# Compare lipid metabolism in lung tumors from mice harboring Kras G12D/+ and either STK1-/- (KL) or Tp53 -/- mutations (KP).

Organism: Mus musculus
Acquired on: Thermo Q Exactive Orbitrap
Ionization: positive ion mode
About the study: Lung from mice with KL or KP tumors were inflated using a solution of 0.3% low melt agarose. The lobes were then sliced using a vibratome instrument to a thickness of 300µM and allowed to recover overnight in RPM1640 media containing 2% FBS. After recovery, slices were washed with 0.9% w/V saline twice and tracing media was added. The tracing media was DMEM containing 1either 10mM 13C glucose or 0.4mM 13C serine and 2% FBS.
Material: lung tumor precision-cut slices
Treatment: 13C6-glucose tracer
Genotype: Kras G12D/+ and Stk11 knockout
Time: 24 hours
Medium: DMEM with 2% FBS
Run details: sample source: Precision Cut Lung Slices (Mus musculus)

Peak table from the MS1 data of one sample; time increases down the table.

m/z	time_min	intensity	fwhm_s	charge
426.261	6.56	8.4e5	5	1
516.306	6.56	4.3e6	7	1
498.400	6.56	3.6e6	6	1
314.269	6.58	8.2e5	6	1
344.279	6.59	1.0e6	14	1
542.324	6.61	5.0e6	5	1
584.473	6.61	1.1e6	5	1
303.289	6.62	3.8e6	5	1
313.273	6.62	3.2e6	8	1
383.246	6.62	2.5e6	5	1
507.269	6.62	2.2e6	5	1
449.266	6.62	2.0e6	5	1
400.273	6.62	1.3e6	5	1
405.228	6.62	1.1e6	5	1
491.308	6.62	9.8e5	5	-
604.405	6.62	8.9e5	5	1
452.277	6.62	8.7e5	6	1
467.277	6.63	5.0e6	5	1
485.287	6.63	4.6e6	5	1
320.316	6.63	2.5e6	5	1
518.324	6.63	2.4e6	7	1
540.447	6.63	2.1e6	5	1
392.313	6.63	1.7e6	21	1
473.297	6.63	1.0e6	5	1
454.374	6.63	3.2e6	5	1
352.321	6.63	2.6e6	17	1
303.232	6.63	1.1e6	8	1
496.420	6.64	3.1e6	5	1
576.377	6.64	1.2e6	5	1
652.414	6.64	1.2e6	9	1
590.426	6.64	1.0e6	6	1
364.342	6.65	4.7e6	5	1
347.315	6.65	4.0e6	5	1
444.299	6.65	3.7e6	5	1
452.394	6.65	3.3e6	5	1
532.351	6.65	3.2e6	5	1
339.289	6.65	2.1e6	6	1
391.341	6.65	1.7e6	5	1
449.254	6.65	1.7e6	5	1
493.281	6.65	9.1e5	5	-
